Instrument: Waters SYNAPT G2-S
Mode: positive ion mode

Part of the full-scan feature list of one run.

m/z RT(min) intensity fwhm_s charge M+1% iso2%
349.2933 12.86 8.3e3 30 1 30 -
393.3198 12.86 7.3e3 94 - - -
250.1782 12.86 6.8e3 14 - - -
412.2684 12.86 6.1e3 111 - - -
175.1481 12.86 5.4e3 22 - - -
399.2355 12.86 4.6e3 22 - - -
362.3048 12.86 3.8e3 69 - - -
410.3455 12.86 3.1e3 21 - - -
309.2064 12.86 2.6e3 33 - - -
133.1012 12.86 2.5e3 42 - - -
240.2320 12.94 3.5e4 21 - - -
257.2389 12.94 5.7e3 12 - - -
238.2528 12.94 5.0e3 38 - - -
401.1433 12.94 3.5e3 25 - - -
563.1503 12.94 2.9e3 30 - - -
396.2917 12.94 2.9e3 55 - - -
547.1770 12.94 2.9e3 26 - - -
277.2632 12.94 2.7e3 33 - - -
402.3564 13.00 1.3e5 25 1 24 -
105.0699 13.00 1.1e5 21 - - -
278.2473 13.00 2.5e4 42 1 22 -
558.4178 13.00 2.3e4 17 - - -
382.2368 13.00 6.2e3 33 - - -
118.0654 13.00 5.9e3 108 - - -
265.1067 13.00 3.8e3 26 - - -
274.2185 13.00 3.8e3 33 - - -
495.1122 13.00 3.5e3 56 - - -
256.2087 13.00 3.3e3 26 - - -
326.3773 13.08 9.6e3 30 - - -
302.3046 13.08 7.7e3 47 - - -
531.2333 13.08 5.8e3 21 - - -
185.1170 13.08 3.7e3 39 - - -
241.1792 13.08 3.5e3 34 - - -
383.2400 13.08 3.1e3 42 - - -
646.4691 13.08 2.6e3 33 - - -
332.2944 13.08 2.4e3 44 - - -
350.2532 13.15 2.6e5 26 1 25 9
315.0529 13.15 1.4e5 42 1 25 14
475.1378 13.15 9.7e4 39 1 35 17
491.1115 13.15 6.3e4 47 1 37 23
435.1456 13.15 5.1e4 42 1 38 17
289.2926 13.15 3.2e4 21 - - -
616.4590 13.15 2.8e4 17 - - -
346.3093 13.15 2.4e4 25 1 30 -
213.9699 13.15 2.4e4 39 - - -
391.3403 13.15 1.3e4 21 1 27 -
171.1195 13.15 1.3e4 30 - - -
218.1570 13.15 1.2e4 30 - - -
230.9804 13.15 1.1e4 39 - - -
229.9966 13.15 8.8e3 39 - - -
452.1717 13.15 7.6e3 47 1 36 -
551.3310 13.15 5.1e3 16 - - -
567.3070 13.15 4.5e3 21 - - -
293.2102 13.15 3.0e3 68 - - -
264.2677 13.15 2.7e3 30 - - -
214.2528 13.21 3.7e5 16 - - -
212.9700 13.21 1.5e5 39 - - -
253.9963 13.21 1.0e5 39 1 19 12
226.9855 13.21 3.2e4 39 - - -
119.0857 13.21 2.9e4 55 - - -
238.0014 13.21 2.8e4 39 1 20 14
194.9595 13.21 2.7e4 39 - - -
348.3249 13.21 2.3e4 30 1 27 -
273.0059 13.21 1.9e4 39 1 26 -
214.9675 13.21 1.6e4 39 - - -
452.3925 13.21 1.2e4 16 - - -
309.2781 13.21 1.1e4 35 1 24 -
228.2685 13.21 1.0e4 39 - - -
244.9960 13.21 8.6e3 44 - - -
595.3575 13.21 6.0e3 25 - - -
227.9856 13.21 5.9e3 39 - - -
399.3024 13.21 5.4e3 65 - - -
254.9804 13.21 5.1e3 44 - - -
195.9594 13.21 4.9e3 30 - - -
198.9722 13.21 4.7e3 35 - - -
251.2000 13.21 3.9e3 39 - - -
345.2442 13.21 3.8e3 69 - - -
333.0633 13.21 3.6e3 34 - - -
240.9647 13.21 3.2e3 30 - - -
268.2633 13.29 9.7e5 21 - - -
230.2476 13.29 9.4e4 18 1 15 -
284.3306 13.29 4.3e4 21 1 22 -
196.9752 13.29 4.0e4 39 - - -
674.5017 13.29 1.7e4 18 - - -
776.5692 13.29 1.4e4 21 - - -
435.3660 13.29 1.3e4 16 - - -
820.5959 13.29 9.7e3 21 - - -
197.9751 13.29 7.2e3 35 - - -
327.2339 13.29 7.0e3 133 - - -
329.0683 13.29 6.5e3 35 - - -
335.3045 13.29 5.9e3 69 - - -
305.2451 13.29 5.8e3 94 - - -
457.3479 13.29 5.7e3 25 - - -
268.0115 13.29 4.6e3 35 - - -
449.1609 13.29 4.6e3 30 - - -
257.1015 13.29 4.5e3 43 - - -
470.3661 13.29 4.4e3 47 - - -
417.1352 13.29 3.6e3 35 - - -
221.1899 13.29 3.2e3 90 - - -
602.4429 13.29 2.8e3 47 - - -
428.3718 13.35 1.2e5 30 1 26 -
496.4182 13.35 2.2e4 26 1 31 -
427.3874 13.35 8.9e3 23 - - -
324.3252 13.35 8.5e3 26 - - -
479.3926 13.35 7.1e3 21 - - -
372.3464 13.35 6.1e3 30 - - -
531.1495 13.35 5.1e3 39 - - -
639.3823 13.35 4.6e3 18 - - -
228.9830 13.35 4.3e3 39 - - -
393.2079 13.35 3.8e3 55 - - -
527.4311 13.35 3.8e3 43 - - -
295.2262 13.35 3.8e3 94 - - -
290.9470 13.35 3.0e3 55 - - -
239.2366 13.35 2.9e3 60 - - -
261.2211 13.35 2.7e3 51 - - -
426.3405 13.35 2.6e3 56 - - -
283.2625 13.44 1.8e5 60 1 19 2
153.0035 13.44 1.2e5 51 - - -
556.4389 13.44 7.0e4 18 1 32 -
600.4650 13.44 5.6e4 18 - - -
375.1799 13.44 4.5e4 56 1 36 -
644.4910 13.44 4.5e4 23 1 36 -
279.2313 13.44 2.7e4 78 1 21 -
540.4440 13.44 2.7e4 18 - - -
672.5223 13.44 2.4e4 26 1 40 -
732.5427 13.44 2.2e4 26 1 41 -
266.2837 13.44 1.8e4 60 - - -
473.1582 13.44 6.1e3 47 - - -
514.3904 13.44 4.8e3 81 - - -
342.1592 13.44 3.8e3 43 - - -
533.9168 13.44 3.3e3 38 - - -
703.5360 13.44 3.2e3 34 - - -
532.1483 13.44 3.1e3 30 - - -
321.2179 13.44 2.5e3 51 - - -
354.2841 13.50 3.6e5 18 1 18 -
103.0756 13.50 1.4e5 13 - - -
175.1330 13.50 1.1e5 13 - - -
242.2840 13.50 9.8e4 21 1 16 -
512.4131 13.50 7.1e4 21 - - -
468.3875 13.50 5.5e4 21 - - -
584.4698 13.50 2.6e4 21 1 41 -
416.3720 13.50 2.4e4 21 - - -
628.4962 13.50 1.9e4 18 - - -
429.3168 13.50 8.0e3 21 - - -
355.1559 13.50 7.2e3 39 - - -
746.5580 13.50 6.7e3 65 - - -
377.2153 13.50 6.4e3 18 - - -
445.2913 13.50 6.3e3 21 - - -
443.3098 13.50 4.6e3 52 - - -
239.1493 13.50 4.3e3 46 - - -
417.3002 13.50 2.9e3 39 - - -
304.2994 13.58 3.7e5 16 1 21 -
316.3205 13.58 6.4e4 13 - - -
407.3354 13.58 4.3e4 21 1 26 -
424.3615 13.58 2.1e4 30 1 31 -
297.2414 13.58 1.4e4 38 - - -
498.3975 13.58 9.2e3 60 - - -
760.5741 13.58 6.7e3 30 - - -
543.4279 13.58 6.1e3 26 - - -
630.4748 13.58 5.6e3 51 - - -
285.2955 13.58 4.5e3 46 - - -
357.1693 13.65 8.9e5 48 1 29 10
258.2791 13.65 8.3e5 18 - - -
239.0916 13.65 2.9e5 48 1 19 7
339.1586 13.65 2.0e5 43 1 29 12
195.0292 13.65 1.4e5 43 1 17 -
179.0344 13.65 1.4e5 35 1 17 13
237.0761 13.65 1.1e5 48 1 22 -
371.1847 13.65 8.5e4 39 1 32 11
134.9929 13.65 7.0e4 51 - - -
137.0086 13.65 6.6e4 43 - - -
167.0191 13.65 5.6e4 48 - - -
251.0916 13.65 3.5e4 39 1 27 -
374.1953 13.65 3.5e4 51 1 24 -
255.0865 13.65 3.2e4 51 1 25 -
221.0812 13.65 3.1e4 39 - - -
385.1637 13.65 3.0e4 43 1 32 -
118.9980 13.65 2.7e4 35 - - -
319.2837 13.65 2.6e4 13 - - -
197.0446 13.65 2.6e4 43 - - -
151.0242 13.65 2.4e4 39 - - -
236.0555 13.65 2.3e4 43 - - -
255.0652 13.65 2.2e4 39 - - -
213.0394 13.65 2.2e4 48 - - -
790.5853 13.65 2.0e4 18 - - -
220.0608 13.65 1.7e4 39 - - -
253.1071 13.65 1.7e4 39 - - -
154.0036 13.65 1.5e4 56 - - -
151.0966 13.65 1.5e4 25 - - -
121.0136 13.65 1.2e4 39 - - -
399.1785 13.65 1.1e4 46 1 34 -
297.1118 13.65 1.1e4 39 1 29 -
180.9983 13.65 1.0e4 56 - - -
315.1226 13.65 9.8e3 48 - - -
392.2058 13.65 9.5e3 55 - - -
269.1017 13.65 8.9e3 43 - - -
280.2627 13.65 6.3e3 86 - - -
337.3203 13.65 5.8e3 73 - - -
159.0622 13.65 3.9e3 21 - - -
416.2058 13.65 3.1e3 64 - - -
